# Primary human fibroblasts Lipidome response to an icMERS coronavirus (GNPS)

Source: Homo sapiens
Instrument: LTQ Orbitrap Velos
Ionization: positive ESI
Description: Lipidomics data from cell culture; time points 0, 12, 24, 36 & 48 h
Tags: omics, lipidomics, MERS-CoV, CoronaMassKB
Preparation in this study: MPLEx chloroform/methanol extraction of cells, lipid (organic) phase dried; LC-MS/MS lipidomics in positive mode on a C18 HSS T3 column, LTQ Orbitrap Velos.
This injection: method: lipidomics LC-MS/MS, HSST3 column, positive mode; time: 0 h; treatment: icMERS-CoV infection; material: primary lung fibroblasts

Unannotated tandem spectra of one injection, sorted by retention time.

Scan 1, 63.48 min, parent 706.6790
> 135.9455 11
> 141.9499 11
> 149.1307 12
> 184.0728 999
> 185.0762 16
> 234.0115 11
> 264.2692 31
> 270.1614 13
> 327.0765 29
> 328.0809 17
> 390.7623 11
> 453.2188 73
> 454.2210 136
> 579.3593 64
> 580.3611 234
> 589.4932 11

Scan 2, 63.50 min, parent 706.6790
> 183.9897 234
> 407.3725 49
> 409.4555 40
> 422.4987 30
> 453.4106 51
> 454.2724 67
> 478.3544 29
> 505.7296 25
> 520.4934 40
> 523.3813 24
> 533.4469 27
> 565.6653 90
> 575.6094 32
> 579.4642 399
> 580.4004 999
> 581.3970 59
> 601.6047 50
> 618.6289 31
> 621.5415 43
> 630.6736 339
> 635.4535 25
> 645.9182 25
> 646.7847 78
> 647.8004 53
> 648.6774 459
> 649.6807 32
> 650.6683 29
> 661.0958 35
> 662.7531 29
> 670.7721 39
> 671.6759 75
> 674.7782 31
> 687.6985 134
> 688.6902 504
> 689.6720 305
> 697.3611 25

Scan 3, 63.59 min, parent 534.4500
> 123.0462 66
> 268.2855 996
> 270.2721 513
> 284.3310 118
> 296.3528 83
> 348.2022 64
> 364.3383 72
> 408.4946 148
> 422.4998 89
> 436.5306 117
> 464.6523 112
> 474.4886 138
> 476.5349 93
> 490.3998 57
> 492.5504 101
> 498.5674 146
> 499.4489 90
> 502.4735 72
> 515.6230 148
> 516.6045 999
> 517.4709 427
> 525.5755 55

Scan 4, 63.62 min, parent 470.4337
> 453.3798 999

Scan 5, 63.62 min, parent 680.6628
> 109.1005 999
> 184.0731 926
> 188.9344 828
> 382.0515 695
> 394.3056 693
> 425.0605 738
> 439.1914 623
> 450.6628 647
> 470.4343 983
> 482.4450 884
> 511.9824 580
> 662.6323 940

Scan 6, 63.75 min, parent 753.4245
> 167.1227 11
> 263.2381 12
> 265.2311 12
> 339.9789 229
> 361.3884 341
> 362.1689 14
> 377.9892 10
> 379.3821 999
> 392.4128 23
> 393.4037 13
> 697.6287 63
> 734.8927 29
> 735.7740 111
> 736.4576 381

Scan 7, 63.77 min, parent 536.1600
> 95.0853 28
> 97.1009 19
> 109.1010 26
> 111.1165 18
> 123.1166 24
> 125.1323 14
> 137.1317 13
> 147.0650 45
> 149.0444 559
> 167.0549 140
> 221.0836 120
> 223.0628 101
> 225.0420 34
> 239.0943 65
> 281.0502 696
> 282.3140 20
> 283.0275 11
> 284.2930 24
> 297.0833 12
> 299.0607 999
> 326.9637 68
> 341.0168 109
> 344.9753 235
> 355.0685 25
> 359.0274 167
> 415.0350 411
> 503.1064 15
> 506.5309 13
> 518.5207 14

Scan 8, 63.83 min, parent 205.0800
> 87.0605 23
> 107.1233 147
> 121.0653 141
> 123.1523 21
> 135.1509 483
> 145.1831 310
> 149.1054 999
> 163.1718 26
> 164.0705 348
> 177.1796 118
> 195.1415 21

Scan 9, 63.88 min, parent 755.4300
> 165.1342 10
> 185.1667 12
> 195.1855 11
> 237.2523 18
> 251.2650 10
> 277.2750 16
> 291.3228 18
> 340.0218 196
> 341.0331 96
> 342.0495 188
> 361.4136 363
> 362.4445 153
> 363.4210 266
> 378.7885 55
> 379.4272 999
> 380.4290 557
> 381.4244 701
> 382.0630 35
> 453.5428 23
> 454.3656 41
> 481.4960 15
> 482.5085 18
> 571.5409 12
> 580.7084 14
> 613.8384 13
> 614.6547 15
> 624.8730 37
> 657.6121 13
> 670.6627 19
> 695.5573 57
> 696.6235 45
> 697.6365 24
> 699.7877 13
> 736.7744 162
> 738.2634 992
> 739.0129 20

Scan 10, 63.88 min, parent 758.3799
> 95.0851 11
> 124.9994 20
> 147.0650 13
> 149.0443 179
> 167.0549 40
> 184.0726 999
> 221.0833 104
> 225.0422 90
> 239.0941 58
> 281.0500 187
> 285.0081 43
> 299.0605 265
> 339.2879 45
> 341.0159 120
> 344.9754 49
> 355.0686 109
> 359.0270 194
> 367.3188 21
> 415.0350 143
> 429.0872 51
> 475.0027 13
> 758.3799 246

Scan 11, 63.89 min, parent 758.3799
> 184.0570 320
> 221.1734 41
> 265.0861 34
> 267.1943 28
> 281.0659 999
> 282.1911 20
> 295.1270 20
> 299.0266 72
> 339.3894 29
> 341.0243 151
> 355.0687 145
> 364.3559 22
> 369.2190 26
> 381.4390 23
> 392.3841 47
> 415.1694 80
> 420.3572 118
> 429.1082 537
> 445.1670 28
> 448.5276 28
> 503.1586 928
> 503.8764 32
> 505.4557 26
> 617.7949 30
> 641.7288 29
> 660.6807 20
> 697.7781 38
> 698.6769 70
> 699.7881 46
> 715.8110 20
> 721.9132 19
> 722.6578 23
> 723.7297 21
> 739.7892 125
> 740.7468 257
> 741.6184 58

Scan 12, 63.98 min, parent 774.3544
> 184.0307 999
> 184.8127 70
> 255.2893 18
> 385.3857 22
> 390.3557 61
> 510.5335 27
> 517.5295 19
> 518.5288 20
> 521.4227 21
> 589.6592 22
> 605.7540 18
> 632.6194 31
> 633.6678 292
> 641.7520 17
> 650.7054 34
> 657.8766 20
> 671.6117 20
> 673.6224 18
> 675.6183 20
> 676.5321 24
> 685.6698 23
> 686.7529 23
> 687.6052 18
> 699.7399 17
> 711.8062 20
> 713.7661 50
> 714.6665 68
> 715.7604 18
> 717.9904 18
> 727.3490 20
> 730.6187 47
> 731.6687 61
> 737.9113 19
> 755.7776 237
> 756.8025 315
> 757.7837 65

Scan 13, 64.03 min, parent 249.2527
> 118.1223 390
> 132.1378 999
> 161.0956 10

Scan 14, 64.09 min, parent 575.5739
> 151.1187 45
> 197.1517 64
> 207.1653 55
> 211.1337 67
> 225.2175 82
> 239.2641 113
> 253.2395 104
> 263.2728 44
> 267.2329 136
> 281.2144 157
> 295.2773 130
> 305.2635 72
> 309.2799 191
> 323.2987 200
> 333.3362 53
> 337.3036 137
> 351.3697 163
> 365.3700 187
> 379.4035 146
> 393.3875 178
> 407.4309 135
> 421.4940 126
> 435.4993 158
> 445.5391 48
> 449.4524 136
> 463.4753 106
> 477.5724 94
> 491.5592 98
> 501.6003 51
> 505.6079 92
> 519.5844 96
> 529.6245 107
> 539.7567 82
> 543.6233 50
> 557.5762 999
> 558.4466 91

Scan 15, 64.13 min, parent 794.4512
> 146.9814 25
> 162.9552 35
> 184.0726 449
> 252.2675 111
> 264.2676 999
> 266.2845 15
> 282.2780 108
> 368.3884 29
> 614.6134 10
> 616.6346 39
> 632.6301 25

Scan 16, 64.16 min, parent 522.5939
> 214.2159 11
> 256.2628 6
> 266.2835 7
> 268.2993 20
> 270.2784 20
> 270.3148 15
> 284.2946 8
> 294.3148 19
> 296.3305 7
> 504.5499 15
> 522.6002 999

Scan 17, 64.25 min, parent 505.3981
> 109.0657 44
> 111.1348 44
> 123.1190 45
> 137.0593 44
> 151.0782 83
> 153.1344 37
> 165.1268 31
> 169.1197 42
> 179.1478 38
> 193.1420 57
> 253.1674 43
> 281.1422 60
> 283.1439 54
> 333.3396 48
> 337.3692 48
> 351.3563 45
> 361.3766 37
> 375.4290 33
> 379.4343 84
> 389.4064 39
> 392.3593 35
> 393.4749 58
> 407.4828 33
> 417.4007 50
> 433.3867 35
> 435.5139 49
> 445.3375 121
> 447.1112 72
> 459.5380 108
> 469.4185 96
> 470.3531 45
> 473.4786 78
> 487.4771 999
> 488.4012 136
> 489.0942 39
> 497.0553 142

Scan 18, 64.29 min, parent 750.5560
> 184.0580 239
> 185.1448 77
> 255.2193 54
> 361.3758 128
> 364.3495 459
> 366.2159 63
> 387.4162 311
> 390.3182 546
> 391.2077 56
> 392.3216 146
> 403.3698 53
> 493.3854 64
> 494.4643 92
> 522.6357 62
> 609.5449 118
> 626.7609 497
> 652.6704 174
> 663.6266 97
> 665.5405 93
> 688.6752 58
> 690.7102 143
> 691.6533 70
> 692.6144 117
> 693.9249 58
> 694.8915 61
> 702.7319 91
> 704.9187 98
> 705.6792 335
> 706.9003 66
> 707.6660 154
> 714.9369 65
> 715.7070 342
> 718.9020 82
> 731.9202 120
> 732.7217 999
> 733.6758 386

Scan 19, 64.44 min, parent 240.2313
> 72.0975 18
> 86.1219 160
> 114.1492 25
> 123.1252 32
> 124.0921 16
> 127.1454 10
> 136.1387 66
> 138.1068 17
> 138.8777 12
> 141.1568 112
> 156.1120 28
> 166.1611 17
> 180.1267 139
> 181.1884 999
> 182.1266 37
> 182.8936 15
> 204.1880 17
> 205.2632 12
> 208.2259 14

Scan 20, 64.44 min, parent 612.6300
> 97.0644 55
> 97.1009 56
> 109.1007 44
> 111.1164 39
> 115.0749 293
> 123.1161 38
> 149.0443 140
> 151.0406 33
> 167.0549 37
> 191.1058 36
> 221.0833 236
> 222.0841 60
> 223.0802 103
> 239.0941 126
> 240.0944 44
> 241.0895 43
> 262.2518 346
> 264.2677 84
> 281.0497 90
> 282.0494 36
> 283.0475 83
> 283.2633 36
> 285.0082 109
> 287.0049 81
> 299.0606 128
> 300.0609 50
> 301.0576 108
> 355.0684 595
> 356.0688 363
> 357.0659 999
> 402.9814 95
> 415.0364 35
> 417.0325 116
> 420.9895 49
> 491.0519 53
> 612.6254 386

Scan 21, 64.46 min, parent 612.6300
> 191.1222 17
> 221.0871 55
> 222.0550 19
> 223.0732 25
> 262.2752 113
> 264.3103 32
> 269.0383 21
> 281.0953 47
> 282.0659 34
> 283.1890 61
> 284.2918 27
> 311.3393 22
> 355.0922 545
> 356.0962 431
> 357.1010 999
> 358.1576 131
> 371.2133 49
> 372.1288 29
> 373.1434 48
> 374.1451 18
> 491.0889 21
> 505.5892 21
> 524.6926 20
> 547.6651 40
> 549.5931 16
> 554.5494 30
> 555.6537 19
> 559.7653 35
> 576.6217 20
> 577.7435 36
> 579.2257 67
> 580.2352 35
> 593.8525 38
> 594.6999 231
> 595.4594 155
> 596.4873 23

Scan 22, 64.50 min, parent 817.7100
> 184.0310 999
> 185.0321 182
> 186.0295 61
> 535.4001 23
> 561.5592 23
> 599.6475 13
> 632.6858 15
> 757.8127 24
> 758.7428 15
> 799.7751 268
> 800.5875 31

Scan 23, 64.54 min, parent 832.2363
> 147.0652 89
> 149.0445 991
> 150.0432 59
> 167.0550 247
> 184.0728 117
> 207.0317 59
> 221.0838 842
> 222.0840 118
> 225.0423 521
> 226.0423 77
> 239.0943 450
> 240.0950 68
> 266.9982 175
> 268.9773 51
> 281.0504 693
> 282.0508 151
> 285.0088 903
> 286.0089 178
> 299.0609 999
> 300.0615 210
> 324.9859 49
> 326.9648 98
> 341.0168 285
> 342.0173 87
> 344.9755 331
> 345.9756 88
> 355.0690 836
> 356.0695 255
> 359.0274 451
> 360.0278 130
> 400.9836 216
> 401.9836 79
> 415.0352 168
> 416.0362 66
> 418.9941 127
> 419.9952 47

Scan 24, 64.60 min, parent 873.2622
> 184.0966 338
> 378.3354 66
> 497.9503 65
> 504.3934 197
> 578.8739 89
> 585.6555 102
> 589.7081 79
> 599.6862 101
> 617.5883 142
> 669.1908 67
> 685.8768 105
> 689.7450 78
> 698.7689 87
> 731.3005 126
> 732.4647 112
> 741.6050 84
> 759.0879 71
> 773.0892 100
> 785.6879 255
> 786.5906 106
> 788.4902 75
> 810.8275 171
> 813.6194 999
> 814.6588 621
> 827.7732 65
> 829.7092 91
> 830.6593 159
> 835.0186 112
> 837.1362 162
> 837.9207 133
> 841.9187 100
> 854.1903 73
> 854.8827 971
> 855.9396 755
> 857.0881 176
> 864.8479 115

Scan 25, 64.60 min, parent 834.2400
> 147.0651 56
> 149.0444 568
> 167.0548 126
> 221.0836 558
> 222.0838 121
> 223.0799 126
> 225.0422 264
> 226.0428 56
> 239.0940 317
> 240.0950 76
> 241.0903 55
> 281.0501 353
> 282.0504 119
> 283.0474 153
> 285.0086 266
> 286.0083 103
> 287.0063 108
> 299.0607 536
> 300.0614 185
> 301.0578 231
> 341.0161 150
> 342.0160 77
> 343.0151 86
> 344.9750 99
> 346.9727 58
> 355.0687 999
> 356.0690 484
> 357.0662 636
> 359.0273 248
> 360.0276 113
> 361.0247 158
> 400.9823 59
> 402.9811 85
> 415.0353 162
> 416.0348 106
> 417.0331 193

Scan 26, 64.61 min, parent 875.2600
> 184.1024 259
> 489.3775 127
> 577.3397 218
> 587.3667 103
> 601.5696 144
> 608.6373 109
> 645.9415 130
> 664.6837 120
> 688.7400 141
> 689.7367 405
> 690.6932 222
> 718.8341 100
> 725.6411 105
> 733.7111 521
> 734.7247 503
> 735.8156 118
> 751.7050 168
> 753.0273 116
> 774.6783 107
> 787.4957 252
> 788.6156 111
> 790.3391 235
> 801.5934 223
> 814.9064 208
> 815.9412 999
> 816.7745 745
> 828.8488 151
> 831.8673 873
> 832.7928 261
> 833.7913 128
> 838.7189 137
> 842.9818 98
> 844.6993 121
> 857.0010 620
> 858.0469 656
> 858.9932 105

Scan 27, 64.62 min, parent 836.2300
> 149.0444 558
> 151.0413 167
> 167.0547 132
> 184.0728 273
> 221.0837 495
> 222.0841 195
> 223.0803 308
> 225.0421 208
> 227.0385 125
> 239.0941 258
> 241.0912 162
> 281.0506 242
> 282.0509 161
> 283.0475 295
> 285.0082 207
> 286.0091 144
> 287.0058 214
> 299.0608 392
> 300.0612 281
> 301.0584 403
> 343.0144 164
> 346.9723 106
> 355.0690 516
> 356.0695 520
> 357.0665 999
> 358.0666 409
> 359.0623 255
> 360.0282 125
> 361.0256 283
> 402.9808 111
> 416.0359 103
> 417.0331 243
> 418.0339 135
> 419.0303 107
> 652.5978 298
> 776.5909 110

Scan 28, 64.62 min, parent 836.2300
> 221.1324 35
> 223.0970 29
> 267.0299 70
> 268.0442 47
> 269.0197 88
> 281.0743 158
> 282.0753 115
> 283.0625 250
> 284.1724 56
> 285.0824 43
> 340.9895 32
> 342.0146 39
> 343.0540 55
> 355.1135 506
> 356.1209 483
> 357.1104 999
> 358.1070 414
> 359.1052 277
> 417.1542 30
> 429.2062 39
> 430.1462 66
> 431.1680 132
> 432.1622 84
> 433.1157 70
> 503.1697 29
> 504.2158 37
> 505.2165 135
> 506.1740 93
> 507.1353 119
> 579.2250 41
> 581.1736 56
> 748.6810 34
> 776.7147 374
> 777.7192 201
> 817.8656 38
> 819.0895 154

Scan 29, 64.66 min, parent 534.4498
> 197.8633 44
> 224.2778 36
> 226.1871 34
> 266.3039 70
> 268.2864 173
> 305.0927 30
> 309.3221 35
> 310.3666 36
> 347.1972 35
> 348.4031 31
> 366.4129 40
> 393.4681 30
> 408.3676 43
> 422.4832 74
> 446.4988 64
> 449.4736 41
> 450.5309 132
> 458.5320 43
> 462.5479 42
> 464.5311 73
> 474.4085 124
> 475.4537 97
> 476.6522 127
> 478.6575 39
> 490.7412 55
> 492.6771 86
> 498.5518 95
> 499.4563 130
> 502.5739 52
> 506.7466 75
> 515.7496 155
> 516.6622 999
> 517.5743 647
> 518.6544 38
> 526.1331 40

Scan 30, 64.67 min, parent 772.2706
> 147.0651 50
> 149.0444 557
> 167.0549 136
> 184.0728 224
> 207.0316 75
> 209.0109 37
> 221.0837 999
> 225.0423 739
> 227.0214 36
> 239.0942 556
> 281.0503 302
> 285.0087 31
> 295.1023 328
> 299.0608 423
> 313.1127 58
> 341.0162 13
> 355.0690 127
> 359.0273 25
> 369.1207 136

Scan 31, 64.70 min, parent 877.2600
> 184.0846 605
> 255.2092 96
> 311.3403 109
> 312.3685 85
> 587.5592 115
> 591.4418 87
> 597.4985 77
> 603.5251 90
> 606.7090 76
> 612.7531 79
> 618.8170 117
> 694.0673 101
> 694.7557 104
> 714.8083 77
> 735.7731 594
> 736.8354 367
> 746.6228 79
> 751.4606 111
> 775.4139 98
> 789.4565 99
> 792.4957 106
> 803.5944 92
> 814.3021 109
> 815.6489 77
> 816.8890 210
> 817.7887 620
> 818.7791 373
> 819.9111 142
> 821.9315 147
> 831.6755 137
> 833.6484 528
> 834.7742 114
> 842.1531 144
> 858.8999 381
> 859.8539 999
> 860.8250 159

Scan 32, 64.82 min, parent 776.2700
> 149.0444 428
> 150.0432 82
> 151.0411 154
> 167.0550 108
> 169.0518 41
> 184.0727 999
> 185.0762 87
> 207.0319 49
> 221.0836 484
> 222.0838 241
> 223.0800 352
> 224.0806 60
> 225.0420 394
> 226.0419 179
> 227.0386 285
> 228.0389 43
> 239.0941 291
> 240.0947 157
> 241.0907 190
> 242.0915 39
> 281.0501 109
> 282.0511 74
> 283.0472 141
> 284.0480 38
> 295.1019 99
> 296.1034 75
> 297.0996 132
> 299.0607 159
> 300.0614 96
> 301.0579 213
> 302.0592 57
> 303.0543 42
> 357.0660 62
> 369.1212 33
> 371.1181 77
> 652.5966 40

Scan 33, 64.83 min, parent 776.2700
> 184.0364 238
> 206.9912 182
> 208.0280 98
> 209.0012 176
> 209.9464 48
> 221.0835 656
> 222.0345 382
> 223.0484 548
> 224.0705 146
> 225.0565 110
> 281.0900 117
> 282.1856 91
> 283.0547 151
> 284.0985 50
> 295.0656 418
> 296.1195 346
> 297.0995 678
> 298.1023 209
> 299.0859 150
> 369.1443 317
> 370.1444 293
> 371.1331 801
> 372.1234 323
> 373.1081 320
> 385.3296 51
> 392.3221 107
> 444.2434 64
> 445.1566 174
> 446.1841 67
> 447.1479 95
> 591.6072 121
> 652.7003 98
> 715.8455 48
> 717.6576 48
> 757.6718 191
> 759.1448 999

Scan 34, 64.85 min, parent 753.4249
> 184.0123 33
> 339.9575 175
> 361.3666 351
> 362.3013 33
> 364.2943 44
> 365.3725 21
> 379.3805 999
> 392.1569 106
> 393.2337 167
> 396.3022 22
> 608.8009 39
> 612.6015 27
> 622.8572 57
> 628.6997 29
> 629.7269 52
> 637.0008 33
> 639.4065 17
> 654.7886 25
> 655.7185 73
> 669.1449 18
> 680.8068 21
> 682.8594 34
> 691.8903 24
> 693.5092 61
> 694.6254 46
> 695.7910 55
> 696.6498 166
> 697.6917 291
> 709.8185 35
> 710.8275 28
> 717.6490 18
> 721.6309 20
> 725.8955 22
> 734.9263 205
> 735.7362 407
> 736.4780 431

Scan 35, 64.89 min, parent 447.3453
> 85.0994 204
> 99.1021 164
> 141.1024 722
> 149.0659 75
> 167.0148 16
> 289.1298 999
> 289.8628 43
> 307.2027 301
> 431.1484 53

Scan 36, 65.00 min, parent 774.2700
> 124.9995 16
> 147.0649 29
> 149.0443 368
> 150.0431 33
> 151.0411 52
> 167.0547 93
> 184.0726 999
> 185.0765 18
> 207.0314 49
> 209.0118 17
> 221.0834 615
> 222.0839 137
> 223.0800 135
> 225.0420 425
> 226.0420 94
> 227.0377 106
> 239.0938 304
> 240.0946 81
> 241.0902 69
> 281.0500 128
> 282.0505 47
> 283.0471 81
> 295.1021 150
> 296.1024 61
> 297.0990 66
> 299.0605 199
> 300.0607 70
> 301.0580 103
> 313.1132 17
> 355.0690 41
> 356.0715 17
> 357.0670 33
> 369.1212 43
> 370.1225 23
> 371.1182 43
> 521.2566 31

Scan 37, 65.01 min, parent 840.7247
> 104.1063 18
> 106.8787 19
> 107.1328 16
> 119.0852 27
> 120.9664 34
> 124.9991 28
> 146.9812 166
> 147.9834 17
> 166.0022 17
> 184.0727 999
> 185.0761 63
> 207.9969 73
> 227.1995 80
> 240.1572 15
> 264.2669 17
> 293.1017 16
> 318.2525 17
> 523.2592 52
> 559.6633 18
> 635.6582 27
> 655.6277 34
> 656.6218 101
> 657.6308 437
> 763.5033 110
> 773.8070 21
> 774.5338 29
> 775.5397 310
> 781.6230 224
> 815.1582 14
> 827.0391 15

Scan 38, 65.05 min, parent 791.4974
> 184.0204 170
> 184.9529 40
> 321.9867 134
> 417.4463 318
> 434.0727 15
> 435.4402 536
> 452.5007 12
> 518.6111 13
> 535.4095 16
> 553.5522 12
> 591.5104 21
> 592.6655 11
> 605.6402 105
> 606.6141 999
> 607.5161 37
> 608.6046 10
> 649.7247 12
> 650.5886 51
> 697.4779 12
> 706.2866 11
> 730.8527 31
> 731.7419 28
> 732.7783 13
> 733.6527 19
> 735.6559 13
> 745.7332 11
> 747.0161 13
> 747.6981 24
> 748.5942 16
> 755.9539 23
> 758.8342 13
> 759.7926 21
> 761.5822 62
> 772.8387 103
> 773.7667 131
> 774.5782 130

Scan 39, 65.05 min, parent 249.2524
> 118.1223 376
> 132.1378 999
> 161.0956 14

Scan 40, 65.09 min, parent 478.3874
> 123.1087 47
> 141.1821 50
> 266.2206 51
> 323.8358 42
> 337.3827 54
> 338.4081 55
> 364.3876 59
> 375.4612 65
> 379.9242 66
> 391.4376 41
> 394.4584 64
> 404.3185 42
> 405.4435 41
> 415.7331 42
> 418.3813 124
> 419.2850 146
> 432.4965 66
> 433.6577 49
> 436.4922 85
> 442.4624 69
> 443.3361 81
> 444.4784 43
> 447.6673 47
> 448.9126 119
> 450.6538 204
> 451.6688 46
> 457.8595 60
> 459.6729 302
> 460.4844 999
> 461.4392 652
